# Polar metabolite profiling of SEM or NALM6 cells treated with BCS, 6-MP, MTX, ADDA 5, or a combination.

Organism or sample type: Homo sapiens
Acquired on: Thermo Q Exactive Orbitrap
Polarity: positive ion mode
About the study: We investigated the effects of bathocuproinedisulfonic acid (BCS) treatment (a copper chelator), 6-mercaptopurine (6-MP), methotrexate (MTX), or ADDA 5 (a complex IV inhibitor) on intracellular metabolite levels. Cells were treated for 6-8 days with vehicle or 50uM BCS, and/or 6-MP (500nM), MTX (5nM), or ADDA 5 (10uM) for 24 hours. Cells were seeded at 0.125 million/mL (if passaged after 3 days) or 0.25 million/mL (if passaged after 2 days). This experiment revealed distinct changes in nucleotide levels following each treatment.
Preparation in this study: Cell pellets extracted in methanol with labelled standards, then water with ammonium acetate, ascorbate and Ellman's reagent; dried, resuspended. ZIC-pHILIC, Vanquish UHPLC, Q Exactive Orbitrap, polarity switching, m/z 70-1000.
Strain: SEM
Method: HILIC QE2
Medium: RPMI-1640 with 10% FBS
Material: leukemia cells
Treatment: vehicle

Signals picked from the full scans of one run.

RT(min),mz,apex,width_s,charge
8.52,228.061,4.8e5,12,-
8.52,176.055,4.2e5,23,-
8.52,186.040,3.3e5,21,-
8.52,345.042,2.9e5,13,-
8.52,301.053,2.8e5,15,-
8.52,407.020,2.0e5,23,-
8.52,488.150,2.0e5,20,-
8.52,361.076,1.8e5,19,-
8.52,357.092,1.8e5,16,-
8.52,360.092,1.8e5,45,-
8.52,229.043,1.7e5,6,-
8.52,285.058,1.7e5,7,-
8.52,327.081,1.6e5,7,-
8.55,264.071,1.5e6,23,-
8.55,208.081,1.4e6,25,-
8.55,164.055,1.0e6,28,-
8.55,316.064,8.3e5,16,-
8.55,147.076,5.4e5,23,-
8.55,143.056,5.1e5,10,-
8.55,337.031,5.0e5,12,-
8.55,286.055,4.7e5,19,-
8.55,291.068,4.5e5,12,-
8.55,158.045,4.1e5,59,-
8.55,464.084,3.5e5,9,-
8.55,272.040,3.4e5,6,-
8.55,346.057,3.3e5,10,-
8.55,314.084,3.1e5,9,-
8.55,196.073,2.9e5,13,-
8.55,345.103,2.7e5,12,-
8.55,167.034,2.5e5,35,-
8.55,195.069,2.1e5,9,-
8.55,110.024,2.0e5,62,-
8.55,344.097,2.0e5,15,-
8.55,424.108,1.8e5,59,-
8.55,451.119,1.5e5,38,-
8.55,233.065,1.4e5,15,-
8.57,150.076,1.2e6,23,-
8.57,183.076,9.7e5,15,-
8.57,137.071,5.9e5,42,-
8.57,302.098,5.3e5,21,-
8.57,401.069,4.5e5,16,-
8.57,118.050,3.7e5,15,-
8.57,234.061,3.5e5,28,-
8.57,260.087,3.3e5,10,-
8.57,375.091,3.1e5,23,-
8.57,352.087,2.9e5,22,-
8.57,404.129,2.8e5,41,-
8.57,246.108,2.4e5,12,-
8.57,407.081,2.2e5,19,-
8.57,100.039,2.2e5,26,-
8.57,401.214,2.1e5,19,-
8.57,135.055,2.0e5,28,-
8.57,173.044,1.7e5,35,-
8.60,220.081,1.5e6,19,-
8.60,239.066,1.0e6,25,-
8.60,175.071,7.9e5,12,-
8.60,129.018,5.1e5,18,-
8.60,456.070,3.8e5,18,-
8.60,297.069,3.5e5,16,-
8.60,338.341,3.3e5,19,-
8.60,300.070,2.9e5,22,-
8.60,282.081,2.4e5,63,-
8.60,354.102,2.4e5,23,-
8.60,303.118,2.1e5,42,-
8.60,364.067,2.1e5,7,-
8.60,379.086,1.9e5,10,-
8.60,139.039,1.8e5,15,-
8.60,118.065,1.4e5,23,-
8.62,292.113,1.6e6,9,-
8.62,265.103,1.5e6,15,-
8.62,266.087,1.5e6,19,-
8.62,191.103,1.4e6,9,-
8.62,206.066,1.3e6,10,-
8.62,209.077,1.1e6,21,-
8.62,206.102,1.0e6,25,-
8.62,104.071,1.0e6,59,-
8.62,146.045,9.9e5,18,-
8.62,273.071,9.2e5,25,-
8.62,364.098,9.0e5,13,-
8.62,128.034,8.6e5,23,-
8.62,173.092,8.4e5,12,-
8.62,227.066,7.2e5,38,-
8.62,225.071,6.6e5,18,-
8.62,203.056,6.6e5,9,-
8.62,239.139,6.2e5,21,-
8.62,218.066,5.1e5,26,-
8.62,184.024,5.0e5,12,-
8.62,292.066,5.0e5,25,-
8.62,405.113,4.9e5,47,-
8.62,125.071,4.9e5,85,-
8.62,392.118,4.8e5,25,-
8.62,157.013,4.4e5,9,-
8.62,205.082,3.7e5,18,-
8.62,200.055,3.3e5,91,-
8.62,139.003,2.9e5,10,-
8.62,207.061,2.7e5,13,-
8.62,155.034,2.7e5,19,-
8.62,151.087,2.6e5,28,-
8.62,312.092,2.5e5,9,-
8.62,366.102,2.4e5,12,-
8.62,334.075,2.4e5,23,-
8.62,372.139,2.3e5,28,-
8.62,384.103,2.3e5,15,-
8.62,124.039,2.2e5,35,-
8.62,256.263,2.1e5,34,-
8.62,321.129,2.0e5,29,-
8.65,446.053,1.7e6,9,-
8.65,709.071,1.6e6,10,-
8.65,444.056,1.3e6,10,-
8.65,336.052,1.1e6,10,-
8.65,210.061,1.0e6,19,-
8.65,448.050,9.8e5,9,-
8.65,499.056,9.2e5,9,-
8.65,274.092,9.1e5,13,-
8.65,342.043,7.6e5,10,-
8.65,719.056,7.5e5,9,-
8.65,177.043,7.1e5,9,-
8.65,497.059,6.6e5,9,-
8.65,332.095,6.3e5,13,-
8.65,285.046,6.2e5,9,-
8.65,391.052,6.1e5,9,-
8.65,347.058,6.0e5,13,-
8.65,393.050,5.8e5,10,-
8.65,442.059,5.0e5,10,-
8.65,340.077,4.3e5,12,-
8.65,707.074,4.3e5,7,-
8.65,132.059,4.2e5,7,-
8.65,111.008,4.1e5,16,-
8.65,144.029,3.9e5,19,-
8.65,283.049,3.9e5,9,-
8.65,287.043,3.8e5,9,-
8.65,378.102,3.5e5,35,-
8.65,274.055,3.3e5,21,-
8.65,389.055,3.3e5,6,-
8.65,395.046,3.3e5,10,-
8.65,182.045,3.0e5,34,-
8.65,332.146,3.0e5,12,-
8.65,181.037,2.9e5,6,-
8.65,495.062,2.7e5,6,-
8.65,143.034,2.5e5,18,-
8.65,364.134,2.5e5,6,-
8.65,186.053,2.4e5,9,-
8.65,342.102,2.3e5,19,-
8.65,375.198,2.2e5,12,-
8.65,434.093,1.8e5,23,-
8.67,275.076,1.2e6,34,-
8.67,143.045,1.2e6,10,-
8.67,349.123,1.1e6,13,-
8.67,179.041,7.8e5,10,-
8.67,501.054,7.2e5,9,-
8.67,170.045,7.2e5,9,-
8.67,204.050,6.7e5,22,-
8.67,338.098,6.7e5,16,-
8.67,310.112,6.7e5,13,-
8.67,204.063,5.1e5,12,-
8.67,366.132,4.9e5,10,-
8.67,450.046,4.2e5,9,-
8.67,396.113,4.1e5,16,-
8.67,189.051,3.9e5,15,-
8.67,85.039,3.6e5,10,-
8.67,261.060,3.4e5,28,-
8.67,503.050,3.3e5,7,-
8.67,124.073,3.0e5,10,-
8.67,151.050,2.3e5,12,-
8.67,365.118,2.1e5,51,-
8.67,127.039,1.9e5,32,-
8.69,114.055,1.3e6,16,-
8.69,276.195,9.9e5,111,-
8.69,149.035,8.2e5,15,-
8.69,111.019,8.0e5,9,-
8.69,412.116,6.3e5,6,-
8.69,141.029,3.7e5,9,-
8.69,179.045,3.0e5,12,-
8.69,180.113,2.8e5,81,-
8.69,310.124,2.6e5,15,-
8.69,218.113,2.4e5,19,-
8.69,176.092,2.3e5,13,-
8.69,241.022,1.8e5,9,-
8.69,276.118,1.7e5,12,-
8.69,163.133,1.5e5,9,-
8.72,122.096,1.2e6,269,-
8.72,255.058,1.0e6,10,-
8.72,150.128,2.2e5,122,-
8.72,360.092,1.8e5,26,-
8.72,284.106,1.7e5,13,-
8.72,424.144,1.4e5,13,-
8.74,581.993,2.1e5,7,-
8.74,306.263,2.1e5,31,-
8.74,221.077,1.6e5,21,-
8.74,173.201,1.3e5,19,-
8.77,294.109,6.4e5,12,-
8.77,322.124,6.0e5,13,-
8.77,258.128,4.2e5,13,-
8.77,98.984,3.0e5,6,-
8.77,189.196,2.4e5,28,-
8.77,416.997,2.1e5,18,-
8.77,454.118,1.7e5,15,-
8.77,87.063,1.7e5,12,-
8.77,120.044,1.4e5,7,-
8.77,166.062,1.3e5,7,-
8.79,184.073,1.6e6,22,-
8.79,280.092,1.1e6,15,-
8.79,199.060,3.6e5,18,-
8.79,432.143,2.7e5,9,-
8.79,135.096,2.6e5,12,-
8.79,71.073,2.0e5,12,-
8.79,194.118,1.5e5,40,-
8.82,124.999,9.9e5,15,-
8.82,390.059,9.5e5,19,-
8.82,259.107,5.5e5,15,-
8.82,213.048,4.0e5,26,-
8.82,307.113,3.5e5,54,-
8.82,666.131,1.9e5,10,-
8.82,86.096,1.9e5,16,-
8.82,213.160,1.7e5,26,-
8.84,296.097,1.2e6,22,1
8.84,319.063,9.3e5,32,-
8.84,251.124,9.3e5,13,-
8.84,113.035,5.4e5,22,-
8.84,159.076,5.2e5,16,-
8.84,314.107,4.0e5,23,-
8.84,405.208,3.1e5,18,-
8.87,110.071,7.2e5,22,-
8.87,258.121,7.2e5,18,-
8.87,164.085,5.5e5,22,-
8.87,309.129,3.4e5,16,-
8.87,363.070,2.9e5,9,-
8.87,355.022,2.1e5,24,-
8.87,248.095,1.7e5,12,-
8.87,270.102,1.5e5,28,-
8.87,391.085,1.4e5,13,-
8.89,90.055,1.6e6,12,-
8.89,297.057,2.6e5,12,-
8.89,211.108,2.3e5,38,-
8.89,164.091,2.0e5,21,-
8.89,414.059,1.7e5,10,-
8.89,281.097,1.7e5,21,-
8.89,428.093,1.6e5,10,-
8.89,211.019,1.5e5,10,-
8.89,211.071,1.5e5,22,-
8.89,257.065,1.4e5,28,-
8.89,376.134,1.3e5,9,-
8.91,293.086,1.0e6,31,1
8.91,395.015,3.4e5,21,-
8.91,582.989,2.9e5,19,-
8.91,322.113,2.7e5,12,-
8.91,345.091,2.6e5,15,-
8.91,406.097,2.2e5,37,-
8.91,284.076,1.8e5,18,-
8.91,348.091,1.4e5,12,-
8.91,389.118,1.2e5,18,-
8.94,334.124,1.1e6,12,-
8.94,380.081,8.4e5,15,-
8.94,408.113,8.4e5,26,1
8.94,223.092,6.2e5,15,-
8.94,119.045,3.8e5,13,-
8.94,379.098,3.0e5,15,-
8.94,389.020,2.0e5,12,-
8.94,227.055,1.7e5,15,-
8.94,429.125,1.6e5,19,-
8.94,190.107,1.5e5,22,-
8.94,231.061,1.5e5,10,-
8.94,328.064,1.3e5,9,-
8.94,340.113,1.2e5,12,-
8.96,207.098,6.1e5,13,-
8.96,123.040,3.7e5,24,-
8.96,383.012,3.3e5,12,-
8.96,315.069,3.3e5,32,-
8.96,323.108,3.2e5,54,-
8.96,194.052,3.0e5,15,-
8.96,353.118,2.8e5,29,-
8.96,343.075,2.3e5,94,-
8.96,164.067,2.1e5,22,-
8.96,285.105,2.0e5,7,-
8.96,189.051,1.7e5,18,-
8.96,391.063,1.2e5,15,-
8.99,391.097,9.4e5,12,1
8.99,419.081,7.6e5,15,-
8.99,265.111,4.6e5,31,-
8.99,177.087,4.1e5,19,-
8.99,379.086,3.0e5,12,-
8.99,165.066,2.1e5,12,-
8.99,407.129,1.9e5,25,-
8.99,182.052,1.6e5,10,-
8.99,318.092,1.6e5,28,-
8.99,386.118,1.4e5,18,-
8.99,366.102,1.2e5,16,-
8.99,156.066,1.2e5,7,-
9.01,181.097,8.0e5,28,-
9.01,355.067,6.3e5,29,-
9.01,316.064,4.1e5,15,-
9.01,248.035,2.5e5,9,-
9.01,351.103,2.5e5,22,-
9.01,421.107,2.2e5,15,-
9.01,267.118,2.0e5,25,-
9.04,72.081,2.2e5,22,-
9.04,384.090,1.3e5,9,-
9.06,399.250,1.5e5,22,-
9.06,190.050,1.3e5,31,-
9.09,243.097,6.9e5,16,-
9.09,332.561,2.9e5,16,-
9.09,542.069,2.2e5,13,-
9.11,192.087,6.9e5,23,-
9.11,169.058,4.7e5,15,-
9.11,686.096,4.2e5,13,-
9.11,428.036,3.2e5,10,-
9.11,191.164,1.4e5,21,-
9.14,437.092,9.3e5,18,1
9.14,236.076,7.8e5,13,-
9.14,73.790,5.3e5,12,-
9.14,848.131,3.0e5,7,-
9.14,507.126,2.5e5,12,-
9.14,73.789,1.8e5,18,-
9.14,184.181,1.7e5,10,-
9.14,420.084,1.6e5,18,-
9.14,115.123,1.4e5,34,-
9.16,147.030,6.8e5,15,-
9.16,85.052,3.8e5,13,-
9.16,153.029,3.6e5,13,-
9.16,148.004,3.5e5,12,-
9.16,626.977,3.1e5,20,-
9.16,110.027,2.5e5,15,-
9.16,80.049,2.3e5,16,-
9.18,183.040,8.4e5,18,-
9.18,123.055,7.1e5,26,-
9.18,147.085,6.9e5,13,-
9.18,147.089,3.3e5,18,-
9.18,163.133,1.7e5,31,-
9.18,157.134,1.4e5,29,-
9.21,201.051,1.5e6,16,-
9.21,219.061,1.3e6,15,-
9.21,112.039,4.1e5,35,-
9.21,460.203,2.9e5,18,-
9.21,451.119,1.5e5,32,-
9.23,75.031,2.8e5,13,-
9.23,531.156,1.8e5,9,-
9.23,82.065,1.7e5,9,-
9.23,348.092,1.6e5,26,-
9.26,131.047,1.6e6,16,-
9.26,209.077,1.2e6,28,-
9.26,129.066,7.0e5,19,-
9.26,130.012,5.7e5,15,-
9.26,130.058,4.9e5,19,-
9.26,85.052,4.2e5,9,-
9.26,463.119,2.8e5,25,-
9.26,178.159,1.6e5,34,-
9.26,436.107,1.3e5,19,-
9.28,456.058,2.7e5,25,-
9.28,179.064,1.9e5,98,-
9.28,354.102,1.9e5,34,-
9.28,72.044,1.8e5,20,-
9.31,222.061,4.8e5,23,-
9.31,113.023,4.2e5,19,-
9.31,344.072,3.6e5,18,-
9.31,130.033,3.4e5,7,-
9.31,125.076,2.4e5,15,-
9.31,396.112,2.3e5,19,-
9.31,312.082,2.0e5,16,-
9.31,373.037,1.9e5,10,-
9.31,330.092,1.4e5,10,-
9.31,88.021,1.4e5,12,-
9.33,129.018,1.5e6,18,1
9.33,375.040,1.0e6,23,-
9.33,365.082,5.2e5,18,-
9.33,473.119,3.7e5,12,-
9.33,350.119,3.3e5,19,-
9.33,335.091,2.6e5,18,-
9.33,296.051,2.6e5,12,-
9.33,348.103,2.5e5,9,-
9.33,284.028,2.3e5,15,-
9.33,269.106,2.2e5,42,-
9.33,207.061,2.0e5,12,-
9.33,205.034,1.9e5,20,-
9.33,331.076,1.9e5,13,-
9.33,363.103,1.7e5,18,-
9.33,363.062,1.4e5,10,-
9.33,370.097,1.3e5,16,-
9.35,95.013,1.2e6,19,-
9.35,311.050,9.1e5,12,-
9.35,267.061,8.2e5,13,-
9.35,363.114,4.8e5,16,-
9.35,133.065,4.4e5,6,-
9.35,517.129,3.6e5,13,-
9.35,334.124,3.6e5,16,-
9.35,263.100,3.2e5,9,-
9.35,458.086,2.7e5,25,-
9.35,155.081,2.4e5,20,-
9.35,567.051,2.4e5,16,-
9.35,434.092,2.4e5,15,-
9.35,150.027,2.3e5,51,-
9.35,435.019,1.8e5,13,-
9.35,350.108,1.8e5,19,-
9.35,393.113,1.8e5,16,-
9.35,346.087,1.7e5,12,-
9.35,100.039,1.5e5,22,-
9.38,360.060,1.5e6,23,-
9.38,194.066,1.2e6,20,-
9.38,291.082,1.1e6,15,-
9.38,197.056,1.1e6,13,-
9.38,493.110,7.5e5,13,-
